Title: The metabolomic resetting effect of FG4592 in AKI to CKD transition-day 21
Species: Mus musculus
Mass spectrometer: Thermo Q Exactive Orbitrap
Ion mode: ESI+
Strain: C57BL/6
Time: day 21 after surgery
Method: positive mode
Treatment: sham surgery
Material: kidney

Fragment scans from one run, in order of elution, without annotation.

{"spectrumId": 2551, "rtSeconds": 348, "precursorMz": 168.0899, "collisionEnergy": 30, "peakList": {"104.058": 2,"120.081": 23,"121.084": 100,"122.087": 7,"132.052": 4}}

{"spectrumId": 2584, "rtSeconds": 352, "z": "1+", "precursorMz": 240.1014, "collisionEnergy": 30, "peakList": {"84.081": 2,"240.102": 100}}

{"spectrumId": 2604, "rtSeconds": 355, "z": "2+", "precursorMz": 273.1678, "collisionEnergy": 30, "peakList": {"55.055": 8,"72.081": 100,"73.085": 5,"84.081": 12,"86.097": 8,"120.081": 47,"129.102": 36,"156.042": 23,"159.028": 10,"189.123": 4,"222.123": 4,"240.134": 21,"339.203": 4,"357.214": 8}}

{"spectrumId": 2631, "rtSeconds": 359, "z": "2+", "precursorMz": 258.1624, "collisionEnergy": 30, "peakList": {"60.081": 21,"70.066": 39,"74.061": 33,"84.081": 26,"86.097": 60,"92.675": 24,"120.066": 39,"127.086": 29,"129.102": 51,"130.086": 32,"140.068": 45,"185.154": 21,"199.053": 100,"226.154": 19}}

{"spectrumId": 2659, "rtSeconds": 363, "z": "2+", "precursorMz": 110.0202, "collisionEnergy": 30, "peakList": {"55.055": 3,"69.070": 9,"77.999": 4,"82.066": 4,"86.007": 3,"87.004": 100,"87.506": 5,"88.004": 3,"94.012": 5,"96.010": 24,"97.010": 6,"98.512": 15,"113.964": 19,"131.974": 23}}

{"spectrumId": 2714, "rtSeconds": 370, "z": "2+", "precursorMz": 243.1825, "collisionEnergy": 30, "peakList": {"57.071": 13,"62.061": 9,"85.065": 14,"102.092": 47,"123.117": 26,"164.610": 9,"173.123": 10,"193.138": 100,"193.640": 25,"202.107": 25,"215.151": 8,"243.183": 19,"302.196": 12,"345.238": 28}}

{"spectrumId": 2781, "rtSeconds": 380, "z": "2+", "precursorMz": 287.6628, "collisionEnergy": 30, "peakList": {"84.081": 33,"86.097": 100,"129.103": 6,"130.086": 10,"132.102": 29,"147.113": 12,"167.118": 5,"183.029": 28,"199.605": 5,"208.072": 8,"213.123": 12,"355.161": 10,"372.187": 8,"443.226": 9}}

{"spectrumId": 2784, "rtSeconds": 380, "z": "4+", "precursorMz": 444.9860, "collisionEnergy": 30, "peakList": {"129.102": 36,"143.117": 4,"167.055": 5,"171.112": 5,"187.144": 100,"188.147": 5,"213.124": 10,"215.139": 6,"240.133": 6,"314.685": 12,"317.217": 11,"359.029": 32,"525.262": 4,"543.274": 6}}

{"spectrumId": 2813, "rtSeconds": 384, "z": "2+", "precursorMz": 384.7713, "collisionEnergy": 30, "peakList": {"70.066": 18,"85.065": 17,"123.117": 10,"184.133": 38,"192.065": 10,"193.138": 24,"234.177": 32,"264.667": 21,"284.683": 66,"285.184": 17,"314.713": 23,"334.728": 100,"335.230": 35,"384.772": 69}}

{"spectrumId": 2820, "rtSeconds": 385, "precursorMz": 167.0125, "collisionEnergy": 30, "peakList": {"84.960": 30,"102.970": 10,"120.081": 100,"120.981": 5,"121.065": 3,"121.084": 15,"125.964": 3,"126.055": 3,"131.049": 4,"139.087": 3,"142.967": 4,"143.997": 4,"149.023": 39,"149.071": 3}}

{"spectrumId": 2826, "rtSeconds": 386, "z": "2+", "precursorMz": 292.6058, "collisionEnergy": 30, "peakList": {"76.040": 29,"84.045": 77,"113.060": 12,"130.050": 100,"131.070": 11,"144.545": 11,"147.059": 42,"149.074": 33,"177.033": 14,"196.059": 27,"219.061": 12,"231.043": 19,"254.063": 11,"325.100": 32}}

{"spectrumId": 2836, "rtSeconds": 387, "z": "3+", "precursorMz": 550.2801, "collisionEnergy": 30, "peakList": {"129.102": 40,"143.118": 6,"159.076": 5,"171.113": 10,"187.144": 100,"188.147": 8,"199.108": 6,"215.139": 11,"230.150": 5,"240.134": 11,"314.686": 8,"392.213": 5,"442.230": 4,"779.350": 5}}

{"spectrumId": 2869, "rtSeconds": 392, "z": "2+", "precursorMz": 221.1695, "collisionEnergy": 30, "peakList": {"58.066": 50,"62.061": 29,"81.070": 12,"102.092": 100,"104.107": 45,"123.117": 63,"140.143": 9,"162.076": 9,"203.102": 38,"221.169": 66,"258.170": 89,"259.173": 15,"302.196": 19,"380.279": 17}}

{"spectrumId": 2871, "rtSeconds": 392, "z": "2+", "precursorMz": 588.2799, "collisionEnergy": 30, "peakList": {"84.081": 15,"86.097": 9,"116.071": 100,"129.102": 6,"130.086": 12,"147.113": 18,"157.060": 5,"185.092": 10,"203.103": 26,"213.124": 7,"254.113": 6,"410.202": 5,"443.225": 5,"740.351": 5}}

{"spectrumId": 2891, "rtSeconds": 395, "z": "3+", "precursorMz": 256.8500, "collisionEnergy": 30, "peakList": {"57.071": 20,"81.070": 30,"85.065": 24,"102.092": 86,"123.117": 94,"143.094": 66,"193.138": 100,"193.640": 31,"202.107": 66,"223.487": 13,"234.177": 23,"245.150": 15,"302.196": 58,"345.238": 30}}

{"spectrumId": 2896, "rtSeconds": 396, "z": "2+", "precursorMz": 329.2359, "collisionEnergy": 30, "peakList": {"70.066": 29,"72.081": 85,"84.081": 88,"86.097": 100,"129.102": 22,"132.102": 53,"136.039": 6,"154.050": 7,"183.150": 9,"197.146": 6,"218.668": 9,"232.665": 8,"241.179": 33,"249.691": 22}}

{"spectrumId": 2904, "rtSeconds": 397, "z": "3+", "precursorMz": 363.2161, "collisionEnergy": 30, "peakList": {"84.045": 13,"84.081": 43,"86.061": 47,"86.097": 61,"102.055": 22,"114.055": 41,"129.102": 100,"130.086": 28,"147.113": 20,"152.057": 18,"158.045": 5,"201.124": 11,"230.149": 18,"489.339": 18}}

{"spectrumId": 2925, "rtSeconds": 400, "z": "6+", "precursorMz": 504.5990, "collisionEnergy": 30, "peakList": {"209.092": 52,"213.087": 100,"213.124": 20,"217.082": 63,"226.118": 90,"230.149": 28,"240.134": 28,"312.154": 28,"481.816": 63,"585.250": 83,"864.065": 23,"950.018": 20,"1164.184": 21,"2940.277": 22}}

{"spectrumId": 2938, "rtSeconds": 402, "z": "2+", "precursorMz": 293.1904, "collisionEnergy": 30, "peakList": {"57.071": 18,"70.066": 9,"85.065": 16,"123.117": 33,"143.094": 52,"145.049": 18,"193.138": 21,"202.107": 100,"243.146": 61,"243.647": 19,"275.200": 37,"293.189": 12,"302.196": 17,"445.254": 9}}

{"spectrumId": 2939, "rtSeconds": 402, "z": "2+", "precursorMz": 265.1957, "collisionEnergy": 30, "peakList": {"62.061": 22,"81.070": 16,"86.097": 23,"102.092": 100,"106.087": 9,"123.117": 67,"144.102": 17,"146.117": 57,"214.143": 18,"214.646": 9,"265.195": 51,"302.195": 31,"346.222": 58,"468.332": 12}}

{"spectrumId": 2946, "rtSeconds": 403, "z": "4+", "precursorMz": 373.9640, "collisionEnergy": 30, "peakList": {"114.055": 18,"129.102": 100,"130.050": 7,"130.086": 10,"132.065": 25,"136.076": 11,"147.076": 19,"147.113": 10,"161.092": 11,"201.123": 7,"243.134": 9,"245.149": 13,"260.160": 7,"424.219": 7}}

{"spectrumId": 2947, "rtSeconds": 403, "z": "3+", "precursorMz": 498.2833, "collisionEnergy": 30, "peakList": {"114.055": 34,"129.102": 100,"130.087": 14,"147.113": 13,"201.124": 13,"242.188": 9,"245.077": 14,"294.993": 4,"310.176": 12,"424.219": 15,"511.823": 10,"552.314": 11,"665.395": 11,"894.538": 14}}

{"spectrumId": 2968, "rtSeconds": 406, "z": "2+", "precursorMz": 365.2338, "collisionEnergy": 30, "peakList": {"60.081": 100,"70.066": 26,"72.081": 27,"86.097": 54,"98.061": 19,"116.071": 31,"153.102": 45,"175.119": 45,"185.098": 34,"197.128": 72,"345.224": 18,"365.234": 59,"446.271": 85,"447.274": 19}}

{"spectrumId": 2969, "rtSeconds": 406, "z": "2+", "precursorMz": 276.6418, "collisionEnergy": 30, "peakList": {"70.066": 10,"84.045": 78,"85.029": 18,"92.676": 12,"102.055": 25,"120.081": 59,"122.082": 20,"144.065": 100,"162.076": 18,"214.071": 54,"216.145": 11,"244.141": 46,"259.092": 32,"363.214": 54}}

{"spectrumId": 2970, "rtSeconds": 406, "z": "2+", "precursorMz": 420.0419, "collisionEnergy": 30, "peakList": {"70.066": 6,"77.795": 3,"81.034": 3,"86.097": 5,"92.673": 4,"98.053": 3,"136.062": 100,"155.280": 3,"177.032": 3,"266.959": 3,"315.107": 5,"322.136": 4,"394.983": 11,"395.047": 3}}

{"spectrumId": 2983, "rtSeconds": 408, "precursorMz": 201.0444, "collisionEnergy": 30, "peakList": {"118.065": 2,"154.042": 100,"155.045": 16,"156.039": 40}}

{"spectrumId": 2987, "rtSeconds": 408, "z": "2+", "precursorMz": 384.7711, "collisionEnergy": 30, "peakList": {"62.061": 8,"81.070": 5,"84.081": 4,"102.092": 100,"103.095": 5,"123.117": 18,"128.107": 5,"202.107": 9,"234.177": 5,"284.185": 6,"302.196": 3,"384.771": 10,"585.374": 18,"586.378": 6}}

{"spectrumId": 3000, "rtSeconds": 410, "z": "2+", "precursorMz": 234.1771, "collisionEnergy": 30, "peakList": {"61.011": 8,"62.061": 11,"84.081": 5,"102.092": 28,"104.107": 14,"118.086": 8,"123.117": 14,"129.102": 6,"193.138": 100,"193.640": 23,"202.107": 41,"211.941": 9,"216.137": 5,"324.217": 11}}

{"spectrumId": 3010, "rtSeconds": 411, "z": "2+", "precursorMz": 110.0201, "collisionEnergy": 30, "peakList": {"55.055": 3,"69.070": 8,"77.999": 4,"82.066": 3,"86.007": 3,"87.004": 100,"87.506": 5,"88.004": 3,"94.012": 4,"96.010": 25,"97.010": 4,"98.512": 14,"113.964": 21,"131.974": 22}}

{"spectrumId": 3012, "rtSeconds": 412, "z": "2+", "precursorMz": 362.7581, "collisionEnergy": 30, "peakList": {"58.066": 24,"62.061": 9,"70.066": 7,"81.070": 10,"84.081": 8,"102.092": 100,"123.117": 30,"140.143": 15,"193.138": 7,"202.107": 35,"212.165": 7,"341.243": 10,"362.758": 20,"541.348": 20}}
